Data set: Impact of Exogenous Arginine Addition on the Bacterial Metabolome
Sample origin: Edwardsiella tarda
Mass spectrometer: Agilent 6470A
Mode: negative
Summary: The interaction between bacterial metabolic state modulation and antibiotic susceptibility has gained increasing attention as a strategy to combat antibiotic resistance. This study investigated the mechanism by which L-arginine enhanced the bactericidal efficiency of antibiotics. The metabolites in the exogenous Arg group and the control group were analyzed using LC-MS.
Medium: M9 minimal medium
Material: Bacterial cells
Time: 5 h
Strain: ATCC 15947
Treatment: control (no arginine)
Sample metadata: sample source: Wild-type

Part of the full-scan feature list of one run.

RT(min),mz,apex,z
6.35,258.981,2.1e6,-
6.35,503.015,2.0e6,-
6.35,461.005,2.0e6,-
6.35,425.024,2.0e6,-
6.35,409.011,2.0e6,-
6.35,407.013,2.0e6,-
6.35,420.992,1.9e6,-
6.35,475.021,1.9e6,-
6.35,369.016,1.9e6,-
6.35,499.002,1.9e6,-
6.35,545.025,1.8e6,-
6.35,433.047,1.8e6,-
6.35,509.024,1.8e6,-
6.35,444.992,1.4e6,-
6.35,563.014,1.2e6,-
6.35,557.025,1.2e6,-
6.35,441.036,1.2e6,-
6.35,209.081,1.1e6,-
6.35,499.040,1.1e6,-
6.35,489.037,1.1e6,-
6.35,460.986,8.9e5,-
6.36,378.151,3.7e6,-
6.36,435.007,3.2e6,-
6.36,411.008,2.8e6,-
6.36,166.050,2.8e6,-
6.36,197.019,2.6e6,-
6.36,435.027,2.5e6,-
6.36,375.007,2.5e6,-
6.36,443.014,2.3e6,-
6.36,446.138,2.1e6,-
6.36,513.018,2.0e6,-
6.36,461.024,1.9e6,-
6.36,436.970,1.9e6,-
6.36,434.989,1.7e6,-
6.36,451.020,1.7e6,-
6.36,473.024,1.7e6,-
6.36,389.023,1.6e6,-
6.36,300.134,1.4e6,-
6.36,257.175,1.3e6,-
6.36,225.149,1.3e6,-
6.36,448.986,1.3e6,-
6.36,487.002,1.2e6,-
6.36,433.030,1.2e6,-
6.36,193.090,1.1e6,-
6.36,543.008,1.1e6,-
6.36,521.024,9.8e5,-
6.37,440.998,3.4e6,-
6.37,343.000,2.8e6,-
6.37,324.218,2.4e6,-
6.37,428.998,2.1e6,-
6.37,485.024,2.0e6,-
6.37,482.974,1.6e6,-
6.37,421.942,1.6e6,-
6.37,443.033,1.3e6,-
6.37,334.977,1.2e6,-
6.37,468.992,2.0e6,-
6.37,531.008,1.4e6,-
6.37,454.995,1.2e6,-
6.37,541.011,1.0e6,-
6.37,473.043,9.1e5,-
6.38,377.004,4.5e6,-
6.38,403.001,3.3e6,-
6.38,183.138,2.4e6,-
6.38,249.110,2.3e6,-
6.38,392.998,2.1e6,-
6.38,357.016,2.0e6,-
6.38,391.020,1.8e6,-
6.38,457.011,1.7e6,-
6.38,344.979,1.7e6,-
6.38,457.030,1.5e6,-
6.38,328.986,1.4e6,-
6.38,489.017,1.3e6,-
6.38,463.161,1.3e6,-
6.38,421.029,1.3e6,-
6.38,512.998,1.2e6,-
6.38,471.027,1.2e6,-
6.38,595.021,1.0e6,-
6.38,112.962,9.1e5,-
6.38,289.934,8.8e5,-
6.39,269.139,3.0e6,-
6.39,430.995,2.3e6,-
6.39,304.213,2.2e6,-
6.39,360.992,2.2e6,-
6.39,511.040,1.5e6,-
6.39,517.030,1.5e6,-
6.39,426.982,1.5e6,-
6.39,559.041,1.2e6,-
6.39,311.127,9.6e5,-
6.39,424.011,9.4e5,-
6.39,272.187,8.6e5,-
6.40,221.118,4.6e6,-
6.40,357.093,3.3e6,-
6.40,467.013,2.5e6,-
6.40,243.100,2.5e6,-
6.40,503.945,2.3e6,-
6.40,362.988,2.0e6,-
6.40,459.008,1.9e6,-
6.40,311.087,1.5e6,-
6.40,439.039,1.0e6,-
6.40,260.916,8.3e5,-
6.41,314.988,4.7e6,-
6.41,370.994,3.1e6,-
6.41,376.985,2.7e6,-
6.41,437.004,1.9e6,-
6.41,493.011,1.9e6,-
6.41,398.989,1.8e6,-
6.41,296.267,1.4e6,-
6.41,425.080,1.3e6,-
6.41,180.988,9.3e5,-
6.42,248.097,3.2e6,-
6.42,519.026,3.2e6,-
6.42,415.001,2.9e6,-
6.42,501.036,2.8e6,-
6.42,471.008,2.8e6,-
6.42,394.995,2.4e6,-
6.42,547.021,2.2e6,-
6.42,495.008,2.1e6,-
6.42,488.998,1.9e6,-
6.42,401.023,1.7e6,-
6.42,439.020,1.7e6,-
6.42,481.029,1.7e6,-
6.42,507.008,1.4e6,-
6.42,511.020,1.3e6,-
6.42,364.985,1.3e6,-
6.42,493.030,1.3e6,-
6.42,543.047,1.2e6,-
6.42,465.053,1.2e6,-
6.42,113.007,8.8e5,-
6.42,524.998,8.4e5,-
6.42,211.917,8.0e5,-
6.43,211.133,4.7e6,-
6.43,408.992,3.1e6,-
6.43,505.011,3.0e6,-
6.43,532.273,2.7e6,-
6.43,506.196,2.3e6,-
6.43,217.047,2.3e6,-
6.43,452.998,2.2e6,-
6.43,425.004,2.1e6,-
6.43,477.017,2.1e6,-
6.43,404.998,1.9e6,-
6.43,432.992,1.9e6,-
6.43,499.020,1.9e6,-
6.43,485.004,1.8e6,-
6.43,456.992,1.7e6,-
6.43,490.995,1.7e6,-
6.43,389.119,1.6e6,-
6.43,442.995,1.6e6,-
6.43,491.015,1.5e6,-
6.43,497.005,1.5e6,-
6.43,527.034,1.4e6,-
6.43,380.139,1.1e6,-
6.43,553.012,1.1e6,-
6.43,549.037,1.0e6,-
6.43,470.988,1.0e6,-
6.43,575.014,9.9e5,-
6.43,516.992,9.2e5,-
6.43,495.045,8.6e5,-
6.43,380.979,8.6e5,-
6.44,274.976,3.2e6,-
6.44,449.023,2.3e6,-
6.44,410.221,1.8e6,-
6.44,469.011,1.5e6,-
6.44,446.989,1.2e6,-
6.44,422.989,1.1e6,-
6.44,404.980,1.0e6,-
6.45,543.028,7.9e5,-
6.46,254.176,2.3e6,-
6.46,447.008,2.3e6,-
6.46,431.170,1.8e6,-
6.46,579.029,1.5e6,-
6.46,541.031,1.2e6,-
6.46,511.002,1.1e6,-
6.46,503.033,1.0e6,-
6.46,465.036,9.3e5,-
6.46,371.900,9.0e5,-
6.46,547.058,8.5e5,-
6.46,589.032,8.5e5,-
6.46,555.029,7.2e5,-
6.47,515.014,2.8e6,-
6.47,599.258,2.4e6,-
6.47,387.008,2.3e6,-
6.47,565.011,1.8e6,-
6.47,479.014,1.7e6,-
6.47,458.989,1.5e6,-
6.47,515.050,1.2e6,-
6.47,515.262,9.8e5,-
6.47,434.013,9.6e5,-
6.47,548.996,8.6e5,-
6.47,563.036,8.1e5,-
6.47,338.874,7.9e5,-
6.48,251.092,4.4e6,-
6.48,341.061,2.3e6,-
6.48,527.014,1.6e6,-
6.48,190.948,1.4e6,-
6.48,179.107,1.4e6,-
6.48,436.210,1.3e6,-
6.48,667.246,1.2e6,-
6.48,409.048,1.1e6,-
6.48,390.982,8.2e5,-
6.48,460.986,7.6e5,-
